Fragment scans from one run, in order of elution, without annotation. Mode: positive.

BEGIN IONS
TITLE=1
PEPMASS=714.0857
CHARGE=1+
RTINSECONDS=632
155.0096 77
184.0755 49
185.0586 77
197.0681 41
211.0350 41
233.0253 223
492.0999 50
601.1683 41
616.0939 163
697.0602 999
END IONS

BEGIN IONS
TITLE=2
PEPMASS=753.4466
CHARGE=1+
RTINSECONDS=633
233.1581 166
279.0857 137
293.1797 328
339.2172 723
437.2427 57
693.4539 999
718.5110 72
735.3480 268
736.4484 952
753.4386 314
END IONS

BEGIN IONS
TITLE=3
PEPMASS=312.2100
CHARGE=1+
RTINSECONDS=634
123.0430 143
165.0532 999
165.1251 95
183.0638 290
206.0789 135
210.1190 111
238.1137 196
266.1782 110
267.1933 296
294.1562 97
END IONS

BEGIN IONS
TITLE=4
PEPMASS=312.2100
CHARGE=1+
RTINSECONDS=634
165.0695 46
183.0004 290
237.2183 27
239.0364 999
256.1687 93
266.2495 54
267.1553 81
277.2117 67
294.1680 403
295.1413 422
END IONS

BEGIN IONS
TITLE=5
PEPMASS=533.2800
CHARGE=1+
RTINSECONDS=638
119.0845 999
120.0877 511
121.0912 96
123.1382 28
133.0637 95
134.0670 66
194.2262 35
273.0425 36
419.2191 72
498.9466 28
END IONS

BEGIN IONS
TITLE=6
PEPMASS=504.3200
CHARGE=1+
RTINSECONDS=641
363.2966 44
415.1794 292
417.2345 39
419.3278 40
430.2534 72
458.2020 43
459.2704 89
469.2090 290
486.2555 199
487.2505 999
END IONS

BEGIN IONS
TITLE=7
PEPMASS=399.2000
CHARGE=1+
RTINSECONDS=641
119.0846 999
120.0878 661
121.0274 29
121.0912 162
133.0635 38
213.0527 398
285.1379 331
299.0985 42
329.1632 85
363.2118 33
END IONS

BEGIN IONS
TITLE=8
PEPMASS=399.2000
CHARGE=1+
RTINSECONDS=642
119.0512 999
120.0360 716
121.0385 200
264.1036 112
265.1197 161
285.1302 158
299.1449 111
329.1486 109
363.3059 70
381.2075 253
END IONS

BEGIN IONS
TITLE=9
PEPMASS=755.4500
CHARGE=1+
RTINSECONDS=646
340.3005 137
341.2769 172
657.5983 133
695.3503 307
709.4167 216
712.4995 122
719.4448 153
720.4193 388
737.2825 999
738.3904 959
END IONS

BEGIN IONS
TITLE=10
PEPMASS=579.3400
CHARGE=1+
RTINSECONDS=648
265.1951 104
266.2129 126
445.0276 200
489.1232 338
519.4008 71
533.2605 58
544.3055 460
549.2517 120
561.2591 298
562.3445 999
END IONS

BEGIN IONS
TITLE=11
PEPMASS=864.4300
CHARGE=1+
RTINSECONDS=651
563.5491 111
653.5771 999
679.6010 501
763.6093 83
818.3688 72
820.4821 69
828.4982 77
829.4860 286
846.5171 584
847.5356 913
END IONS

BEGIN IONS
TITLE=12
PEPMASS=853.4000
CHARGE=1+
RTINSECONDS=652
423.2088 37
437.1702 673
438.1694 999
439.1778 760
653.6302 46
654.5990 191
668.5477 58
793.5921 40
835.5212 111
836.4089 101
END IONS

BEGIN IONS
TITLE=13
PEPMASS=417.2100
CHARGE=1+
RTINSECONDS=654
119.0846 999
120.0879 598
121.0912 157
END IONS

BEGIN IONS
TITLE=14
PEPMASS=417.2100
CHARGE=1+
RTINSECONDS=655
119.0502 999
120.0325 719
121.0318 202
126.9880 83
133.0032 53
278.0931 51
279.0859 78
295.0828 49
296.1085 176
297.0977 247
END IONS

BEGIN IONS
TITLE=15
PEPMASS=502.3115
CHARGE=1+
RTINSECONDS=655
361.2744 53
413.2510 30
415.2068 182
426.2087 21
428.2555 24
429.1632 62
467.3170 75
484.2769 133
485.2825 999
485.8912 28
END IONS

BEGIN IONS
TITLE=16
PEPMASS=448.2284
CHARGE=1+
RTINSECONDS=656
297.0510 23
391.0821 23
392.0964 94
413.2205 25
430.3950 101
431.1862 999
END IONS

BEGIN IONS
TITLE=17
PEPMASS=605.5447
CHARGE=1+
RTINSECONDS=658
247.2042 188
265.1930 999
267.2166 360
321.2395 219
341.2557 93
494.2625 171
531.5251 191
570.3711 88
587.2910 185
588.3585 260
END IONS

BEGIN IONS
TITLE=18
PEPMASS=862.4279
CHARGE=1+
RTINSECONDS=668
520.6724 117
579.6410 139
651.6470 355
677.5605 999
747.5756 161
775.5459 296
827.5084 348
828.1323 131
844.5739 576
845.3492 121
END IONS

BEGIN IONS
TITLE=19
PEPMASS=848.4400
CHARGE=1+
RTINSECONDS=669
222.0506 105
415.1989 679
416.2125 999
417.2096 761
433.2642 145
434.1880 150
533.3373 104
649.6214 209
747.5824 325
830.8616 106
END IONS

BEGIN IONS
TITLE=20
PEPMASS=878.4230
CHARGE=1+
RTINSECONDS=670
294.7322 334
453.2044 293
577.5975 999
693.5098 419
793.1421 295
843.4568 714
848.5103 462
856.7102 480
860.4424 909
861.4620 454
END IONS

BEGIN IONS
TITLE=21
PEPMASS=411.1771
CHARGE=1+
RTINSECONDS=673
111.0465 103
133.0377 999
215.1033 36
243.0953 312
261.0815 323
277.1037 97
365.2231 30
392.3660 34
393.2654 255
394.2588 47
END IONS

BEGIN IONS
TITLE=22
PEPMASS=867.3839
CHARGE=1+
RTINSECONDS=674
437.1610 618
453.1472 999
585.5741 33
607.5800 26
627.4351 25
682.5441 35
832.4741 25
849.3647 92
850.5261 41
867.3724 102
END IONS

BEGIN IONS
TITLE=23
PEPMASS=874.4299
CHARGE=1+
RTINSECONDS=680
282.9690 182
559.1929 375
614.5861 406
689.5369 563
740.3649 172
741.3787 659
787.5330 271
839.4032 401
856.3463 579
857.3304 999
END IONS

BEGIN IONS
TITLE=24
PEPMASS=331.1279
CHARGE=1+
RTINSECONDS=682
83.0516 77
174.9429 556
226.9713 74
231.0274 352
275.0243 999
285.1147 68
293.1555 69
303.2090 53
312.1585 72
313.1523 378
END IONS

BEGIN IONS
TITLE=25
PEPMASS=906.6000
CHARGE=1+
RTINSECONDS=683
605.6093 999
646.4830 435
721.7123 271
819.5668 242
861.5740 236
863.3179 272
871.5479 372
879.1828 246
888.5130 924
889.4497 877
END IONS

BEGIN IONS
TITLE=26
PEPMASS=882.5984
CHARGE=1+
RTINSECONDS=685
621.5925 101
622.6119 380
795.6028 999
796.6646 158
822.6462 108
829.5527 89
836.4469 129
847.5510 210
864.5084 581
865.4826 466
END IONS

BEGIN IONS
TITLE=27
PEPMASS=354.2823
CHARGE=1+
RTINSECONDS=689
103.0393 999
175.0291 773
337.1389 496
END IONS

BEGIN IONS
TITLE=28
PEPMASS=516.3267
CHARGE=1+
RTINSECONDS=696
305.2231 38
373.1632 119
443.2556 400
457.2376 87
481.2917 32
498.3760 90
499.3135 999
500.2110 21
507.2625 24
END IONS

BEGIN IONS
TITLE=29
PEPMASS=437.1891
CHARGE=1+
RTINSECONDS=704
210.1463 71
228.2076 47
363.2336 311
381.1401 61
391.2247 67
401.1822 86
418.3048 64
419.2342 409
420.2567 97
437.1847 999
END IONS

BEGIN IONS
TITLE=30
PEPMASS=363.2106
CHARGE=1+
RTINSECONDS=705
195.0962 65
249.1157 188
263.1087 177
293.1412 597
307.1045 377
317.2150 129
333.1998 999
335.1937 122
345.1932 238
363.2107 93
END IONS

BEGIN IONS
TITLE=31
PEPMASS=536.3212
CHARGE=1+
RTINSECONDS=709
97.0639 34
115.0745 999
149.0438 99
167.0540 29
184.0718 64
189.0928 66
281.0489 125
299.0597 169
344.9738 65
520.9144 317
END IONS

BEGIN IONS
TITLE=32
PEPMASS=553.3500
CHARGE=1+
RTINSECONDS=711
265.1352 589
266.1360 627
311.2051 87
312.1678 95
369.2678 39
483.2859 45
507.2460 40
523.3752 68
535.2632 221
536.3120 999
END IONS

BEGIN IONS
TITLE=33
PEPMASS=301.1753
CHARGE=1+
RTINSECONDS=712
217.0654 56
231.1479 47
241.1435 65
245.0743 135
255.1496 309
259.1295 59
265.1243 68
273.1497 156
282.1869 86
283.1285 999
END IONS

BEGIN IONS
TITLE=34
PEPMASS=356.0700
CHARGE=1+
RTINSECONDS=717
91.0566 181
267.9969 59
268.9761 62
269.9760 72
285.0074 723
286.0075 999
299.0889 91
319.2215 41
337.2122 59
356.0677 842
END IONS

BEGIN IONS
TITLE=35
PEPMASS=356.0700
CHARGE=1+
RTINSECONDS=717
266.9091 575
267.9698 835
299.0884 235
300.0978 162
319.1974 312
320.1713 269
337.1772 788
338.1720 999
339.1932 195
356.0703 236
END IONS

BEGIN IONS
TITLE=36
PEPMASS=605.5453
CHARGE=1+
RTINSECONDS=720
247.2043 59
265.2194 301
267.2257 125
321.2498 56
531.5283 57
541.0443 96
575.2358 255
587.3676 50
597.0258 429
605.5419 999
END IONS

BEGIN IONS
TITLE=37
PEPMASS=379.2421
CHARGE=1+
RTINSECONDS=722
259.1257 39
261.0968 24
279.1255 999
323.1073 32
349.2158 74
361.2017 285
END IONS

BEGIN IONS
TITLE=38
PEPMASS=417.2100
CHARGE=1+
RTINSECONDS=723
119.0452 999
120.0507 690
121.0435 199
126.9778 71
132.9839 61
279.0685 76
295.0989 55
296.0690 174
297.0727 274
399.2064 208
END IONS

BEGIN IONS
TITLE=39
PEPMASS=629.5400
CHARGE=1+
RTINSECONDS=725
271.1989 81
289.2120 49
341.2712 999
342.2817 232
343.2879 106
345.2587 211
573.3384 47
594.2811 51
611.2981 94
612.2604 129
END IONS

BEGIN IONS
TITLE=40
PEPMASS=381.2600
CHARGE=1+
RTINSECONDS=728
185.0409 680
279.1495 125
280.1116 230
321.1855 121
325.1114 130
335.1628 216
345.2505 125
349.1651 96
363.1962 999
364.1602 284
END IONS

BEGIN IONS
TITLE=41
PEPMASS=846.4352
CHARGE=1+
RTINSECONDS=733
562.3470 150
564.3528 125
660.3641 109
661.6024 999
731.5228 101
791.5779 86
793.4512 121
811.5009 171
828.4520 289
829.3334 248
END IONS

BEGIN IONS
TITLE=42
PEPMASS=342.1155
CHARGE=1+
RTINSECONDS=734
97.0061 435
98.0253 491
115.9928 512
133.0207 999
150.0231 242
151.0328 335
265.0699 470
266.0609 207
323.1695 409
324.1327 660
END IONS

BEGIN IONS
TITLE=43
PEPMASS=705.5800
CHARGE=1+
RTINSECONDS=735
183.9956 999
184.9348 47
291.1739 104
645.4277 35
687.4902 124
688.4465 105
END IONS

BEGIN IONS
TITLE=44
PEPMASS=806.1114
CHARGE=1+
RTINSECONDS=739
184.0720 195
185.0584 177
197.0701 79
233.0247 388
568.1288 319
632.0911 561
681.0647 86
708.1186 73
725.1257 230
789.0851 999
END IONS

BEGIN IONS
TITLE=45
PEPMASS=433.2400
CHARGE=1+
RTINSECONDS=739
92.0371 36
98.9834 207
119.0847 999
151.0706 56
191.1062 44
192.1086 34
240.9964 40
273.1260 33
351.2415 35
380.6743 36
END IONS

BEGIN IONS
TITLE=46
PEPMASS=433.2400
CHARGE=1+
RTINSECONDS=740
119.0206 181
253.0883 103
283.1013 128
320.9612 188
322.8755 106
359.1711 114
363.1530 109
377.1296 119
415.2256 474
416.1909 999
END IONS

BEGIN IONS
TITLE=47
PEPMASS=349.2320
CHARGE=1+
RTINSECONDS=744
221.1146 21
249.1006 615
261.0442 31
279.1220 999
319.1749 58
321.1910 63
331.1816 181
END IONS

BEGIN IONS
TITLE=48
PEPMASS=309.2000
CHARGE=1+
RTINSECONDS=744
115.0382 326
133.1002 41
165.0531 105
193.1205 127
203.1070 58
221.1155 999
249.1868 51
253.1414 970
277.1771 97
309.2036 222
END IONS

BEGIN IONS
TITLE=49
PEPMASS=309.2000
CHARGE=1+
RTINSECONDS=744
115.0316 78
161.0993 37
199.0926 24
221.0604 602
231.1499 26
239.1259 21
253.0965 999
263.2304 87
277.1030 610
291.1811 155
END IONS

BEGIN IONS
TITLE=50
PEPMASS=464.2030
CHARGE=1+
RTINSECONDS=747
341.0932 43
387.2284 28
404.1006 25
408.2408 57
418.2685 32
428.2652 23
429.2524 51
442.8964 75
446.2322 252
447.1899 999
END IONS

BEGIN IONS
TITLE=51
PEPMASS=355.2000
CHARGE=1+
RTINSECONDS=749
179.0663 38
215.0428 74
221.1494 420
249.1440 463
267.1544 26
285.0077 82
285.1208 70
291.2271 45
319.2217 999
355.1978 194
END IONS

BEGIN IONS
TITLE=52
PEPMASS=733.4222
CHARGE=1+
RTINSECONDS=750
183.9986 606
185.0008 84
221.0805 200
249.0695 144
319.1887 999
698.3301 27
715.2379 46
716.3445 60
END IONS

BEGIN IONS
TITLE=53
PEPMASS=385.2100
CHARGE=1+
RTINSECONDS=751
179.0664 88
221.1495 161
249.1441 663
261.1442 79
279.1545 264
285.1206 365
319.2220 38
331.2218 91
349.2321 999
385.2085 96
END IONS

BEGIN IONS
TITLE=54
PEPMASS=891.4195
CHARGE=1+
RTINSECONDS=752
631.5545 198
706.5743 484
755.6345 403
831.5948 468
835.4724 169
845.3936 251
855.6354 231
856.5558 900
873.4570 949
874.5428 999
END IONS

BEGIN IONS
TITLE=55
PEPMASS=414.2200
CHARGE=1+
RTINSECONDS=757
119.1023 24
133.0039 47
247.1546 32
263.0713 244
279.1118 176
280.0912 239
342.2207 47
379.1411 51
396.1938 431
397.1895 999
END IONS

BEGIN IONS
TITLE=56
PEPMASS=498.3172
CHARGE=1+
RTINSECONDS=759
272.0748 220
273.0467 213
357.2593 246
421.1414 732
422.1486 999
452.2334 246
462.2782 260
463.2142 159
480.2260 947
481.2507 648
END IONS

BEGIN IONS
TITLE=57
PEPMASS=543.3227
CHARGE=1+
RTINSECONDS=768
243.0921 45
375.2360 32
483.3478 50
487.2094 42
495.2880 378
508.3141 31
513.3039 811
525.3261 999
526.3472 107
534.9143 143
END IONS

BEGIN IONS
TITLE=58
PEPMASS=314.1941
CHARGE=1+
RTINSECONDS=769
187.1192 129
241.0842 101
254.2587 166
258.0850 306
268.1926 462
271.3112 109
272.1280 209
286.1291 136
296.1525 999
297.1523 909
END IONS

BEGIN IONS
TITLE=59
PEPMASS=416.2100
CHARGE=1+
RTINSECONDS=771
119.0556 999
120.0353 574
126.9728 83
127.9577 34
133.0041 52
277.0825 40
278.0558 71
280.0698 34
295.0605 173
296.0770 259
END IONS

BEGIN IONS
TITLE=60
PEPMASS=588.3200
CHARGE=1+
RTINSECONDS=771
133.0637 122
135.0793 999
136.0827 554
173.0944 95
285.1471 119
286.1495 162
287.1523 85
325.1768 84
326.1806 146
327.1833 122
END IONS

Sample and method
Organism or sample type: Homo sapiens
MS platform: LTQ Orbitrap Velos
Preparation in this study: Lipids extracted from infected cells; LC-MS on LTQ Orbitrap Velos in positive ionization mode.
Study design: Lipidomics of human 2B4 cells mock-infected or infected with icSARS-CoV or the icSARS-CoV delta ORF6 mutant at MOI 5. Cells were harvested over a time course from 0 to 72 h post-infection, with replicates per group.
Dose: MOI 5
Time: 48 h post-infection
Method: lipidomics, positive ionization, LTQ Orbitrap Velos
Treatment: icSARS-CoV delta ORF6 mutant infection
Strain: 2B4
Material: cells
Project: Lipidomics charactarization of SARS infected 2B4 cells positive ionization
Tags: proteomics
MassIVE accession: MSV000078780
